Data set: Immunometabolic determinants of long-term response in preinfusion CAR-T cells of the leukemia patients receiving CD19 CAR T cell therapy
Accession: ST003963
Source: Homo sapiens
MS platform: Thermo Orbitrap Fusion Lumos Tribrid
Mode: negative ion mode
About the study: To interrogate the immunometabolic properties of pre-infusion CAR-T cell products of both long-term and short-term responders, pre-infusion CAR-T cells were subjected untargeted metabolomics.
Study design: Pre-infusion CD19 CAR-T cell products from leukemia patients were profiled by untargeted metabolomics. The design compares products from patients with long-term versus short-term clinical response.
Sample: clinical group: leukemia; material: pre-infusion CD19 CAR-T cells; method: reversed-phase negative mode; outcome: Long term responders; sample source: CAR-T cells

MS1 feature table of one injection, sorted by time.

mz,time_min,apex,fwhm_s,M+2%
417.0365,8.86,6.7e4,14,-
257.0054,8.87,6.1e4,9,-
465.0556,8.87,5.6e4,11,-
625.0517,8.88,8.2e4,11,-
127.0152,8.88,7.0e4,5,-
629.0254,8.89,1.6e5,17,-
372.1438,8.89,1.5e5,44,-
455.0336,8.89,6.9e4,7,-
681.0189,8.89,6.9e4,4,-
715.0417,8.89,6.6e4,3,-
493.0505,8.89,6.6e4,5,-
587.0355,8.89,6.0e4,5,-
452.9809,8.89,5.6e4,4,-
210.9995,8.90,8.7e4,52,-
245.0043,8.90,7.3e4,37,-
161.0459,8.90,6.7e4,39,-
528.2743,8.91,1.1e5,2,-
206.9872,8.91,6.0e4,8,-
579.0285,8.91,2.2e5,49,-
697.0488,8.91,9.7e4,12,-
235.0000,8.91,8.4e4,15,-
623.0354,8.91,7.9e4,5,-
851.5665,8.91,7.0e4,6,-
609.0381,8.92,6.9e4,4,-
449.0429,8.92,6.7e4,14,-
138.0198,8.92,5.6e4,5,-
486.9840,8.92,5.3e4,13,-
202.0550,8.93,3.9e5,7,-
679.0586,8.93,9.8e4,3,-
126.9052,8.93,6.5e4,14,-
353.0240,8.93,6.4e4,10,-
503.0345,8.93,5.6e4,29,-
591.0084,8.94,7.7e4,9,-
229.1810,8.95,9.0e4,3,-
625.0309,8.95,7.0e4,12,-
330.9830,8.95,6.9e4,28,-
527.0528,8.95,5.1e4,5,-
129.9367,8.96,7.8e4,40,-
292.9848,8.96,7.0e4,18,-
579.0653,8.96,5.0e4,7,-
201.0732,8.97,1.1e5,6,-
641.0250,8.97,7.3e4,12,-
609.0182,8.97,7.2e4,25,-
569.0053,8.97,7.1e4,5,-
637.0113,8.97,7.0e4,7,-
122.0250,8.97,6.9e4,41,-
575.0550,8.97,6.5e4,4,-
603.0483,8.97,5.8e4,5,-
573.0380,8.97,5.2e4,3,-
132.9918,8.97,5.0e4,5,-
657.0587,8.97,5.0e4,5,-
231.0057,8.98,6.2e4,3,-
611.0140,8.98,6.0e4,3,-
242.9875,8.98,6.0e4,10,-
421.0298,8.98,5.9e4,35,-
127.0152,8.98,5.5e4,31,-
313.2393,8.99,9.3e4,3,-
711.0283,8.99,7.1e4,3,-
187.9422,9.00,9.8e4,33,-
208.9838,9.00,6.5e4,5,-
659.0162,9.01,6.9e4,5,-
435.9585,9.02,1.3e5,7,-
533.0241,9.02,9.2e4,17,-
365.0229,9.02,7.6e4,41,-
194.9250,9.02,7.2e4,35,-
391.0203,9.02,6.5e4,46,-
531.0473,9.02,6.5e4,14,-
460.9871,9.02,5.5e4,10,-
199.0222,9.03,6.7e4,10,-
111.0202,9.03,6.3e4,15,-
258.9817,9.04,5.3e4,7,-
595.0214,9.05,9.1e4,5,-
591.0288,9.05,7.3e4,26,-
645.0367,9.05,6.9e4,5,-
450.9842,9.05,5.9e4,9,-
341.2703,9.06,7.1e4,3,-
343.0200,9.06,7.0e4,29,-
178.9940,9.06,6.5e4,43,-
231.0057,9.06,6.4e4,9,-
631.0217,9.06,6.0e4,7,-
597.0563,9.07,9.9e4,11,-
551.0147,9.07,8.5e4,7,-
617.0256,9.07,8.0e4,12,-
573.0382,9.07,7.4e4,14,-
409.0297,9.07,7.2e4,8,-
248.9970,9.07,7.1e4,29,-
599.0358,9.07,6.3e4,8,-
385.0297,9.07,5.9e4,7,-
257.0055,9.07,5.7e4,3,-
593.0051,9.07,5.5e4,11,-
609.0381,9.07,5.0e4,4,-
138.0199,9.07,5.1e4,65,-
523.0411,9.08,5.4e4,34,-
202.1123,9.09,3.0e5,3,-
118.9244,9.09,1.4e5,60,-
205.0089,9.09,7.6e4,115,-
679.0225,9.09,7.2e4,24,-
208.9838,9.09,6.9e4,34,-
583.0202,9.09,6.4e4,4,-
729.0565,9.09,5.8e4,5,-
256.8469,9.09,5.6e4,9,-
562.9954,9.09,5.4e4,5,-
307.0194,9.09,5.2e4,33,-
569.0044,9.09,5.1e4,6,-
465.0552,9.09,5.0e4,4,-
647.0159,9.10,8.6e4,38,-
747.0458,9.10,7.6e4,5,-
854.5934,9.10,6.3e4,6,-
255.0268,9.10,5.8e4,15,-
353.0241,9.10,5.7e4,36,-
198.9842,9.10,5.5e4,5,-
575.0545,9.10,5.5e4,10,-
584.9988,9.10,5.3e4,5,-
254.9875,9.11,6.9e4,14,-
184.9168,9.11,5.6e4,10,-
311.0138,9.14,8.8e4,45,-
571.0026,9.14,6.9e4,8,-
572.9990,9.14,5.9e4,13,-
475.0399,9.14,5.3e4,6,-
171.0081,9.14,5.1e4,38,-
236.9965,9.15,5.6e4,6,-
528.3109,9.16,8.0e4,2,-
452.2791,9.16,5.9e4,2,-
414.9846,9.16,5.2e4,42,-
693.0375,9.17,7.2e4,5,-
201.0004,9.17,5.6e4,19,-
202.0486,9.19,2.8e5,7,-
202.0401,9.19,1.7e5,6,-
808.2860,9.19,1.1e5,3,-
206.9874,9.19,7.1e4,84,-
202.9916,9.19,6.3e4,6,-
725.0445,9.19,6.0e4,22,-
528.9930,9.19,5.4e4,26,-
385.0293,9.19,5.1e4,2,-
715.0411,9.20,7.0e4,16,-
230.9888,9.20,5.8e4,8,-
595.0218,9.20,5.1e4,5,-
164.9970,9.23,5.3e4,85,-
299.2596,9.25,7.2e4,5,-
202.0423,9.28,2.7e5,2,-
202.1086,9.28,1.7e5,4,-
126.9052,9.28,6.4e4,40,-
254.9877,9.28,5.6e4,4,-
808.2861,9.29,1.3e5,6,-
693.0382,9.29,7.7e4,9,-
201.9994,9.29,2.6e5,3,-
553.0315,9.29,6.4e4,4,-
199.0217,9.29,6.4e4,13,-
757.0490,9.29,5.7e4,3,-
443.0337,9.29,5.0e4,40,-
383.0323,9.29,5.0e4,3,-
637.0116,9.31,5.6e4,13,-
478.2951,9.33,8.0e4,3,-
202.0310,9.34,1.7e5,6,-
194.9070,9.34,8.4e4,23,-
202.1288,9.34,7.1e4,6,-
201.0730,9.34,6.2e4,6,-
593.0058,9.34,5.4e4,5,-
264.1609,9.36,3.3e5,11,-
201.6833,9.36,3.1e5,9,-
715.0409,9.36,5.5e4,6,-
599.0361,9.36,5.0e4,6,-
249.1498,9.37,1.1e5,3,-
808.3132,9.41,1.3e5,9,-
183.9922,9.42,1.3e5,120,-
230.9882,9.42,7.6e4,79,-
661.0326,9.42,7.4e4,22,-
533.0244,9.42,6.6e4,21,-
617.0261,9.42,6.3e4,6,-
411.0270,9.42,5.9e4,39,-
669.0181,9.42,5.8e4,6,-
545.0442,9.42,5.3e4,11,-
461.0439,9.42,5.1e4,14,-
202.0461,9.44,3.2e5,13,-
436.2842,9.46,7.2e4,5,-
309.1461,9.46,7.1e4,6,-
236.9964,9.46,5.0e4,22,-
201.6814,9.47,1.8e5,8,-
589.0322,9.47,6.0e4,13,-
202.4724,9.48,2.5e5,4,-
202.1057,9.48,2.1e5,5,-
201.3522,9.48,2.0e5,6,-
178.2921,9.48,7.1e4,5,-
202.0328,9.50,1.1e5,5,-
201.0730,9.50,9.2e4,5,-
202.1324,9.50,7.2e4,3,-
201.6849,9.51,3.7e5,9,-
342.9832,9.51,1.0e5,30,-
715.0396,9.51,6.0e4,6,-
184.9167,9.51,5.7e4,48,-
159.0669,9.51,5.7e4,15,-
688.5493,9.57,6.0e4,8,-
202.4760,9.60,2.6e5,3,-
202.0493,9.60,1.7e5,3,-
202.1138,9.60,1.1e5,9,-
830.5933,9.60,8.8e4,10,-
828.5724,9.60,7.2e4,9,-
609.0185,9.60,5.4e4,17,-
595.0225,9.60,5.0e4,9,-
202.0517,9.61,2.3e5,3,-
